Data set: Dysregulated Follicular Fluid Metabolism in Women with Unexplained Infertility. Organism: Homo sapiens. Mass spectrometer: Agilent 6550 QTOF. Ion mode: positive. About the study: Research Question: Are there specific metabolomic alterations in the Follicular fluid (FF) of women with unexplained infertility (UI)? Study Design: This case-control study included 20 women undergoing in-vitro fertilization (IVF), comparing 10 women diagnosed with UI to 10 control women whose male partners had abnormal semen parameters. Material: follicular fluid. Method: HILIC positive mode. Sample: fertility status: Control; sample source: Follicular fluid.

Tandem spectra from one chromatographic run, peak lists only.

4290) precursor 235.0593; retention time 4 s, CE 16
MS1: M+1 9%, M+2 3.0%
(102.089) 413
(107.060) 1133
(134.113) 469
(135.009) 1166
(163.123) 434
(165.113) 470
(209.103) 1111
(218.044) 106
(235.058) 9999

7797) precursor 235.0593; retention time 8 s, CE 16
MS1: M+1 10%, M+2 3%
(102.092) 1046
(104.047) 334
(107.013) 297
(116.051) 379
(118.001) 496
(118.089) 579
(217.034) 518
(235.059) 9999

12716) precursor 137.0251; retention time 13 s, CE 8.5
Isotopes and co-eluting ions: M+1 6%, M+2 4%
(112.090) 476
(119.015) 1532
(120.002) 282
(120.013) 1037
(125.093) 222
(137.025) 9999

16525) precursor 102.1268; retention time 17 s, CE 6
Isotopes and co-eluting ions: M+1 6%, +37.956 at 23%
(101.003) 184
(101.070) 334
(102.127) 9999

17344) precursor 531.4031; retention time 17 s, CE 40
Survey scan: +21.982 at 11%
(104.999) 9999
(113.133) 399
(114.053) 407
(115.127) 431
(119.082) 530
(133.087) 693
(133.098) 530
(137.102) 502
(143.016) 1369
(148.049) 457
(149.132) 467
(191.177) 405
(233.191) 383
(331.178) 391

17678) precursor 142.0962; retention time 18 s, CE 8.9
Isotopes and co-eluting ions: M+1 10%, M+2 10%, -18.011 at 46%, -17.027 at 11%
(101.081) 566
(111.042) 134
(112.989) 494
(113.066) 731
(113.088) 525
(142.096) 9999

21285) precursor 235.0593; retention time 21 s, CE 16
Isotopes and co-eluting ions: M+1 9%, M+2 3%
(102.089) 1083
(144.042) 1130
(160.130) 1129
(177.055) 512
(186.183) 893
(217.047) 980
(218.082) 242
(235.059) 9999

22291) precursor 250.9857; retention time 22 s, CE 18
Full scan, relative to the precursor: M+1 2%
(196.963) 1750
(223.974) 9999
(250.985) 1379

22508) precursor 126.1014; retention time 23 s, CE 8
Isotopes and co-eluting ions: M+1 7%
(108.017) 177
(126.101) 9999

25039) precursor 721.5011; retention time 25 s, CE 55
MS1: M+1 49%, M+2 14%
(105.087) 5117
(116.090) 9999
(125.059) 6284
(131.045) 5561
(145.047) 6694
(269.160) 5351
(307.093) 3420
(313.269) 3755
(327.072) 5434
(369.307) 3855
(378.289) 5624
(383.134) 5414
(439.195) 6869
(495.250) 4338

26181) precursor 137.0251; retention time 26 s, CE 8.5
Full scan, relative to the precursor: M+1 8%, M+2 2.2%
(107.003) 182
(108.010) 124
(110.072) 467
(111.093) 348
(112.086) 227
(119.012) 446
(120.082) 387
(122.067) 147
(137.025) 9999

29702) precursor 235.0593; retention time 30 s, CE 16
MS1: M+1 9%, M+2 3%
(116.999) 178
(142.097) 1683
(160.132) 1010
(235.059) 9999

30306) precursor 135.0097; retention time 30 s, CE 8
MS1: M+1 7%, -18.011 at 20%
(104.998) 890
(105.069) 490
(106.000) 100
(107.013) 288
(107.071) 430
(119.013) 754
(121.087) 182
(135.009) 9999

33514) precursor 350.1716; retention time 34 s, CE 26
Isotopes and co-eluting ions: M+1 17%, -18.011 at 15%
(135.009) 916
(141.097) 452
(160.132) 978
(202.049) 588
(202.085) 720
(218.172) 475
(219.013) 648
(238.110) 967
(247.108) 556
(265.120) 4011
(266.103) 1429
(279.053) 482
(279.135) 2325
(350.170) 9999

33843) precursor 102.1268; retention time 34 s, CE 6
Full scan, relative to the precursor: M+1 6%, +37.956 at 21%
(101.105) 212
(102.053) 287
(102.088) 467
(102.127) 9999

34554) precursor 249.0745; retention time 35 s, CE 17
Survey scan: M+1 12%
(196.964) 2420
(223.975) 9999
(249.073) 619

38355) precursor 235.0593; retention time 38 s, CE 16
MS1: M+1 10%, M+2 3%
(104.998) 733
(116.999) 491
(133.031) 823
(186.183) 1377
(192.064) 333
(209.102) 1139
(219.084) 311
(220.116) 506
(235.059) 9999

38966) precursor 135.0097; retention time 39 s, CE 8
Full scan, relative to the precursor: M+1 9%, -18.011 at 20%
(105.000) 787
(106.071) 285
(107.015) 704
(107.064) 97
(107.081) 96
(117.033) 58
(117.999) 159
(119.012) 238
(119.072) 352
(135.009) 9999

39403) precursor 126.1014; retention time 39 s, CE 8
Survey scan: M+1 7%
(106.974) 68
(109.047) 70
(126.101) 9999

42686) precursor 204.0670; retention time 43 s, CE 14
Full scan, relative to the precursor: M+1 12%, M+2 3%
(102.053) 984
(103.020) 9643
(109.072) 843
(113.003) 859
(131.014) 6533
(133.030) 840
(141.036) 2717
(143.079) 862
(147.044) 1543
(148.086) 866
(159.045) 9999
(173.060) 739
(186.057) 845
(204.067) 5839

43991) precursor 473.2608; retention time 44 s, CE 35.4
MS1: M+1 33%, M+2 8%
(108.044) 8969
(121.073) 7367
(126.078) 8334
(132.068) 6757
(137.094) 6035
(157.095) 9262
(182.129) 7719
(186.183) 7314
(228.232) 5488
(266.100) 9999
(305.131) 6635
(306.124) 5639
(362.188) 6811
(437.071) 5732

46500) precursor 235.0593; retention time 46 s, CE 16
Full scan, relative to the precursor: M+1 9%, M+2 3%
(119.015) 81
(134.101) 195
(135.010) 515
(145.095) 247
(160.130) 225
(160.147) 803
(192.114) 386
(217.045) 244
(235.058) 9999

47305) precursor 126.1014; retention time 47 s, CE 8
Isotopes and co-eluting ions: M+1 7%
(125.078) 114
(126.030) 171
(126.054) 269
(126.074) 196
(126.101) 9999

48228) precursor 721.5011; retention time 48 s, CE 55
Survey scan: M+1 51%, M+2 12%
(101.058) 7758
(105.069) 4372
(148.121) 4768
(151.111) 4731
(183.994) 5932
(198.125) 6288
(247.164) 9999
(282.095) 6152
(283.260) 4399
(317.251) 7275
(380.316) 6249
(394.279) 5039
(439.200) 9525
(495.255) 9013

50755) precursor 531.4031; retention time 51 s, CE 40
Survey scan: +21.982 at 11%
(104.999) 9999
(106.004) 617
(109.102) 444
(115.019) 419
(119.084) 371
(121.062) 1200
(133.085) 787
(133.103) 390
(143.016) 897
(143.079) 627
(165.084) 341
(167.112) 384
(233.187) 525
(283.259) 357

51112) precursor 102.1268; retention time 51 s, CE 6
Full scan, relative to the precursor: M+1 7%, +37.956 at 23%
(101.087) 149
(102.093) 324
(102.127) 9999

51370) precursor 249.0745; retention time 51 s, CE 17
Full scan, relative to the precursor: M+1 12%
(196.965) 1293
(223.975) 9999
(249.074) 1598

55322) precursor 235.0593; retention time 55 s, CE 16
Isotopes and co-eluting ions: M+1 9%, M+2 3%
(102.089) 1106
(105.071) 499
(159.043) 870
(191.069) 135
(191.167) 532
(235.058) 9999

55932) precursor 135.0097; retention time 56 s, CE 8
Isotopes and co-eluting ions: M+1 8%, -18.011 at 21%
(104.998) 1349
(105.999) 399
(107.014) 1160
(107.071) 655
(135.010) 9999

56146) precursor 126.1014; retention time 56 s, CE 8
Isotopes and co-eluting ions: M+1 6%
(125.068) 280
(125.090) 300
(126.054) 250
(126.077) 138
(126.101) 9999

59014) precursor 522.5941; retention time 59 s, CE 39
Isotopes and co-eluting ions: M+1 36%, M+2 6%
(102.088) 78
(109.098) 105
(268.298) 78
(270.278) 122
(270.314) 498
(271.095) 111
(284.289) 111
(298.307) 85
(396.409) 54
(459.269) 154
(466.484) 59
(520.574) 52
(522.594) 9999

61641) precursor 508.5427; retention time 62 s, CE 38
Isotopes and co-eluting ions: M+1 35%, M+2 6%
(101.060) 549
(102.088) 842
(105.065) 746
(119.047) 1044
(169.119) 685
(254.243) 594
(256.262) 4609
(284.292) 3034
(313.325) 497
(335.267) 892
(339.135) 710
(451.214) 527
(506.536) 879
(508.541) 9999

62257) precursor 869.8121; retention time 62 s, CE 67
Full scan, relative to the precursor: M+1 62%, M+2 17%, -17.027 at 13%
(102.089) 4091
(107.083) 1250
(110.095) 2376
(114.035) 1277
(125.094) 2323
(227.202) 1871
(262.251) 6113
(267.157) 1372
(270.311) 2268
(283.259) 1288
(492.541) 1235
(493.549) 1612
(494.560) 9999
(495.568) 1020

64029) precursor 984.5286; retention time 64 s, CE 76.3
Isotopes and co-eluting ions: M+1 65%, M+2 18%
(195.063) 9999
(348.121) 9252

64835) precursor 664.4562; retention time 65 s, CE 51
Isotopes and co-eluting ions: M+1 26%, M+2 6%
(133.084) 3813
(147.080) 1159
(147.114) 879
(159.113) 532
(251.023) 499
(307.106) 534
(327.076) 6772
(328.080) 721
(383.137) 8949
(384.144) 990
(439.198) 9999
(440.205) 1959
(495.261) 5639
(496.266) 822

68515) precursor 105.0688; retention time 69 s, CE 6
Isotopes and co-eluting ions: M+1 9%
(103.052) 579
(105.069) 9999

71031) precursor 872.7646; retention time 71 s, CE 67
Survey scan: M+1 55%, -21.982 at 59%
(109.101) 3437
(123.114) 1511
(124.080) 1398
(133.100) 2362
(184.071) 7489
(242.279) 2176
(248.204) 1173
(367.254) 1827
(446.860) 453
(494.560) 9999
(495.498) 1332
(495.565) 3916
(496.568) 1864
(810.246) 566

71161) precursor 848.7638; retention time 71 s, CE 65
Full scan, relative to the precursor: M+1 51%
(101.060) 3298
(107.085) 5678
(109.101) 5493
(121.099) 1326
(124.998) 7157
(135.118) 1251
(137.093) 1199
(155.011) 1139
(162.956) 2549
(184.073) 9999
(184.964) 1284
(219.207) 1709
(220.214) 1662
(367.134) 1512

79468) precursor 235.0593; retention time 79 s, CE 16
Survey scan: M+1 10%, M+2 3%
(102.090) 1792
(103.037) 655
(113.059) 134
(121.061) 382
(123.077) 496
(142.119) 363
(160.128) 434
(179.081) 128
(186.183) 887
(187.187) 545
(209.097) 343
(217.042) 394
(217.191) 763
(235.058) 9999

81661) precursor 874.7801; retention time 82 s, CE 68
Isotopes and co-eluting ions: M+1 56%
(107.085) 9999
(109.062) 1535
(109.101) 9330
(113.094) 4013
(121.098) 1682
(135.116) 2549
(137.130) 4023
(143.078) 1521
(147.114) 3606
(171.136) 2064
(184.072) 7782
(203.176) 1876
(263.231) 1494
(497.189) 1526

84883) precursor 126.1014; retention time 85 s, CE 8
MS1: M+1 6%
(108.079) 191
(109.073) 271
(126.101) 9999

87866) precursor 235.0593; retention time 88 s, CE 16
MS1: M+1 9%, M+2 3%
(102.092) 922
(115.086) 1203
(118.962) 938
(121.099) 861
(122.953) 394
(124.087) 551
(151.098) 708
(160.128) 462
(166.058) 1094
(174.105) 418
(193.069) 662
(195.136) 409
(208.070) 1121
(235.058) 9999

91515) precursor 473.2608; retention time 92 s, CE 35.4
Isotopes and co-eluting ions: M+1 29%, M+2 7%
(108.042) 5468
(113.106) 4931
(119.084) 6054
(129.099) 6069
(140.114) 9062
(145.050) 5087
(155.080) 9999
(161.077) 6874
(244.188) 5585
(289.092) 5995
(305.154) 5048
(342.154) 5029
(373.144) 5039
(453.236) 5663

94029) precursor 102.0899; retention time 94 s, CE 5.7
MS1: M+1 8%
(101.070) 306
(101.955) 268
(102.090) 9999
(102.127) 7817

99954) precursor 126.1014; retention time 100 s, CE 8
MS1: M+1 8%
(125.075) 179
(125.094) 403
(126.101) 9999

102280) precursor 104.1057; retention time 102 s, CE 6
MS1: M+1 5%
(103.095) 339
(104.058) 411
(104.106) 9999

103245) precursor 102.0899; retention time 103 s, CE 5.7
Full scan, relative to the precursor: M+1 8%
(101.078) 540
(102.090) 8525
(102.126) 9999
(102.338) 107

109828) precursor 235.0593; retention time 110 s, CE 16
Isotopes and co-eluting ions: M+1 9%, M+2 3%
(110.068) 655
(124.073) 312
(138.066) 849
(160.046) 374
(160.130) 1345
(177.092) 543
(186.183) 818
(217.056) 1532
(235.059) 9999

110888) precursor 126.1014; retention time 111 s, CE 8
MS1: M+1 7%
(109.065) 176
(110.046) 84
(126.101) 9999

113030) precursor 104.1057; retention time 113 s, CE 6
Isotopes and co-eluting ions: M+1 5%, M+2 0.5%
(103.052) 81
(104.015) 266
(104.057) 278
(104.105) 9999

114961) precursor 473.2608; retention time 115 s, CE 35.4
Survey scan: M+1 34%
(102.089) 9999
(103.038) 7133
(117.104) 5102
(123.113) 5429
(143.079) 8866
(149.056) 5341
(159.061) 5707
(161.087) 7543
(187.054) 6591
(191.101) 5937
(223.972) 7206
(255.205) 5639
(386.168) 7270
(456.241) 5302

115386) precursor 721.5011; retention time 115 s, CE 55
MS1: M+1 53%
(109.098) 937
(124.999) 1511
(145.094) 1134
(160.046) 820
(184.072) 9999
(185.073) 1128
(307.105) 843
(383.139) 1205
(439.203) 1141
(495.262) 959
(674.352) 608
(692.213) 833
(718.807) 1667
(719.811) 1269

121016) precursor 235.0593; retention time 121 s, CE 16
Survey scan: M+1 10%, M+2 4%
(102.088) 850
(103.094) 462
(134.116) 1775
(142.118) 268
(160.121) 376
(160.134) 318
(186.180) 1476
(206.136) 317
(217.049) 2356
(217.088) 978
(218.047) 741
(235.058) 9999

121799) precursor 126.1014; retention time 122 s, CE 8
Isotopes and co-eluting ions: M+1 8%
(109.076) 154
(111.093) 113
(126.101) 9999

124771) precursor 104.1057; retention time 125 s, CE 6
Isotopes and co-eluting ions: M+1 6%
(104.047) 147
(104.061) 828
(104.106) 9999

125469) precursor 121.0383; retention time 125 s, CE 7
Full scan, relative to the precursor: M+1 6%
(106.050) 81
(121.038) 9999

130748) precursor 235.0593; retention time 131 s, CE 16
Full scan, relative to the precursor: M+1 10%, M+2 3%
(102.090) 676
(112.074) 1140
(119.016) 568
(131.061) 113
(134.118) 495
(142.118) 247
(160.134) 1272
(166.098) 698
(166.117) 832
(217.016) 847
(217.045) 1061
(235.059) 9999

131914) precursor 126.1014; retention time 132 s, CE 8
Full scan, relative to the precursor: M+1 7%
(111.090) 260
(126.101) 9999

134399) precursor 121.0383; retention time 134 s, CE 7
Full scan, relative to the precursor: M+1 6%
(107.074) 214
(118.063) 197
(121.038) 9999

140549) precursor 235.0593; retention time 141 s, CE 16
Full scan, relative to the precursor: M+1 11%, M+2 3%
(102.092) 648
(124.083) 831
(135.115) 628
(159.047) 451
(160.130) 309
(166.944) 349
(186.193) 410
(206.090) 1656
(217.051) 684
(217.072) 661
(220.085) 864
(232.038) 707
(235.058) 9999

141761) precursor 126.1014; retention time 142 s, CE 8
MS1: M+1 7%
(125.071) 354
(125.090) 399
(126.066) 589
(126.101) 9999

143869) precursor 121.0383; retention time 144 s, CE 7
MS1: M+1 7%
(103.020) 227
(121.038) 9999

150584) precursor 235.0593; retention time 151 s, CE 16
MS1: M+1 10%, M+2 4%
(109.098) 364
(110.064) 1080
(116.052) 1694
(136.088) 402
(148.079) 1066
(150.043) 335
(165.063) 748
(175.105) 796
(177.058) 641
(177.126) 513
(191.051) 887
(191.071) 829
(217.047) 1935
(235.057) 9999

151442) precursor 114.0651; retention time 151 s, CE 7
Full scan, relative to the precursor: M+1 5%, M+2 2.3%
(113.105) 1219
(114.065) 9999
(114.090) 1138
(114.102) 758
(114.127) 200

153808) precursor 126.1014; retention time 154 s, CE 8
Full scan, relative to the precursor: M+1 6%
(125.071) 80
(125.091) 677
(126.101) 9999

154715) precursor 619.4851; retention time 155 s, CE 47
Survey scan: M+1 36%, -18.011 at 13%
(109.062) 1011
(111.043) 1603
(114.066) 1160
(115.112) 1223
(122.094) 1169
(124.997) 1567
(125.093) 875
(138.103) 1053
(144.063) 944
(199.096) 1122
(202.106) 1349
(339.246) 9999
(617.461) 2461
(619.479) 972

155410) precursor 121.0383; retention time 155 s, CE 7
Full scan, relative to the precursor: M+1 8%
(102.091) 511
(103.051) 451
(121.038) 9999

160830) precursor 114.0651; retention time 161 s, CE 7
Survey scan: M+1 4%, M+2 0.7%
(113.107) 188
(114.065) 9999
(114.101) 341
(114.127) 149

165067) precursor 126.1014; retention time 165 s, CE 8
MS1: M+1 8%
(110.072) 221
(126.101) 9999

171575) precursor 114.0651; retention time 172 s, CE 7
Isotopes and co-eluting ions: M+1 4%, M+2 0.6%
(113.107) 235
(114.065) 9999
(114.103) 744
(114.124) 109
(114.142) 86

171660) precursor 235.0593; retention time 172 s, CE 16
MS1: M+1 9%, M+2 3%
(100.068) 397
(114.016) 1156
(144.044) 496
(161.079) 786
(162.099) 737
(179.132) 625
(216.084) 1116
(217.051) 458
(235.059) 9999

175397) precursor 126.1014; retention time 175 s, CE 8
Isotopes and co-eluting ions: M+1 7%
(109.073) 102
(126.102) 9999

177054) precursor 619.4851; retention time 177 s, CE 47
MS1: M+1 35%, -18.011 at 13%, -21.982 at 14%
(102.088) 1825
(107.085) 2336
(112.895) 2038
(143.078) 2068
(157.085) 3410
(238.105) 1896
(266.084) 2455
(266.101) 2014
(305.977) 1836
(339.245) 9999
(340.247) 2113
(381.127) 2092
(422.676) 2345
(508.301) 2093

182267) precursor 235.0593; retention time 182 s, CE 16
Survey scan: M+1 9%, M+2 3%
(119.084) 187
(129.059) 632
(130.089) 143
(160.130) 212
(187.182) 285
(235.059) 9999

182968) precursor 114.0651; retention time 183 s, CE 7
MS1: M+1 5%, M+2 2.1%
(113.003) 601
(113.070) 245
(113.107) 686
(114.065) 9999
(114.098) 1765
(114.124) 149

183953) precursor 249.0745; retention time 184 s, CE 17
(106.084) 931
(111.088) 306
(135.099) 302
(164.105) 370
(165.112) 504
(192.145) 474
(196.963) 1633
(223.975) 9999
(232.074) 3330
(233.074) 549
(234.101) 352
(234.155) 429
(249.074) 3444

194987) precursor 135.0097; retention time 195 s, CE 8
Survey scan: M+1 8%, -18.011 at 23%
(104.999) 3122
(107.016) 581
(107.085) 1247
(119.015) 707
(132.990) 348
(135.010) 9999

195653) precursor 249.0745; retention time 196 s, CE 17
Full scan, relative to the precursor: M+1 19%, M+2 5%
(101.962) 424
(107.082) 516
(131.082) 438
(143.070) 502
(169.095) 401
(182.090) 357
(196.963) 2153
(206.077) 397
(223.975) 9999
(231.064) 673
(232.072) 3684
(249.075) 2915

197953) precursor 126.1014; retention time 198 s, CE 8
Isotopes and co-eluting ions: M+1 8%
(125.071) 123
(126.049) 57
(126.072) 209
(126.101) 9999

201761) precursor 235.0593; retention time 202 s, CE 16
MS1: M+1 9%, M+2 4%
(124.083) 501
(134.120) 818
(137.004) 307
(159.046) 897
(162.112) 456
(174.088) 629
(186.183) 151
(192.102) 359
(217.049) 1479
(235.059) 9999

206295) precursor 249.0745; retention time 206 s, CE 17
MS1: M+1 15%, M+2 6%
(106.083) 458
(112.109) 583
(118.072) 307
(141.099) 329
(185.115) 339
(192.146) 351
(196.963) 2411
(223.974) 9999
(249.074) 2450

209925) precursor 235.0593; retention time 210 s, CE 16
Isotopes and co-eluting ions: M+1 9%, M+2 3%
(162.026) 388
(206.091) 354
(217.044) 189
(233.068) 614
(235.058) 9999

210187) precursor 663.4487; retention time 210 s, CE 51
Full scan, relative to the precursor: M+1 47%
(104.106) 1027
(105.066) 381
(109.098) 433
(119.086) 959
(146.979) 556
(157.007) 544
(251.043) 671
(283.259) 866
(307.086) 383
(327.074) 4931
(383.137) 9999
(439.198) 9901
(495.258) 7509
(581.289) 767

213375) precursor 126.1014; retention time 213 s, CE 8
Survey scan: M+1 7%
(111.024) 189
(126.101) 9999

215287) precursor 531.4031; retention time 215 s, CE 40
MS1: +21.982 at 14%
(104.104) 701
(104.999) 9999
(107.013) 474
(119.086) 489
(125.106) 481
(133.083) 581
(133.099) 1213
(134.077) 476
(135.112) 630
(143.013) 778
(146.115) 843
(159.009) 710
(266.106) 596
(322.141) 784

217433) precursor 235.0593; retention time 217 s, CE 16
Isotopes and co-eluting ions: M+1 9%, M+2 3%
(108.021) 69
(113.070) 525
(123.046) 439
(126.077) 343
(159.043) 812
(159.078) 92
(162.102) 404
(166.084) 724
(167.043) 289
(190.081) 810
(195.156) 561
(235.058) 9999

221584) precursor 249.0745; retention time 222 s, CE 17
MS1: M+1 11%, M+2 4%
(106.086) 354
(123.115) 372
(135.115) 522
(136.060) 640
(147.076) 421
(149.025) 344
(172.076) 362
(196.962) 2964
(212.160) 467
(219.108) 356
(223.974) 9999
(231.062) 831
(232.070) 420
(249.075) 2998

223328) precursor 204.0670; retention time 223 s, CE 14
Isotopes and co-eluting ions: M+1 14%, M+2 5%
(103.020) 5571
(104.019) 517
(105.017) 785
(131.014) 3474
(132.015) 1283
(141.033) 3142
(147.046) 843
(147.060) 670
(156.006) 696
(157.026) 517
(159.045) 9999
(160.046) 731
(176.070) 559
(204.066) 4274

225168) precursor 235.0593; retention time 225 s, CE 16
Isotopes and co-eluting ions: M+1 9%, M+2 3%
(102.089) 921
(122.988) 1406
(176.111) 495
(188.088) 636
(217.048) 588
(235.059) 9999

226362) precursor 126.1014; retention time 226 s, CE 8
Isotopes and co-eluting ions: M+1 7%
(109.036) 60
(126.101) 9999

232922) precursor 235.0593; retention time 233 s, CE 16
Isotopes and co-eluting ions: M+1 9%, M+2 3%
(129.055) 168
(135.012) 455
(141.099) 178
(148.083) 598
(155.080) 689
(160.130) 340
(162.053) 675
(164.098) 619
(209.136) 197
(217.052) 180
(220.059) 349
(235.059) 9999
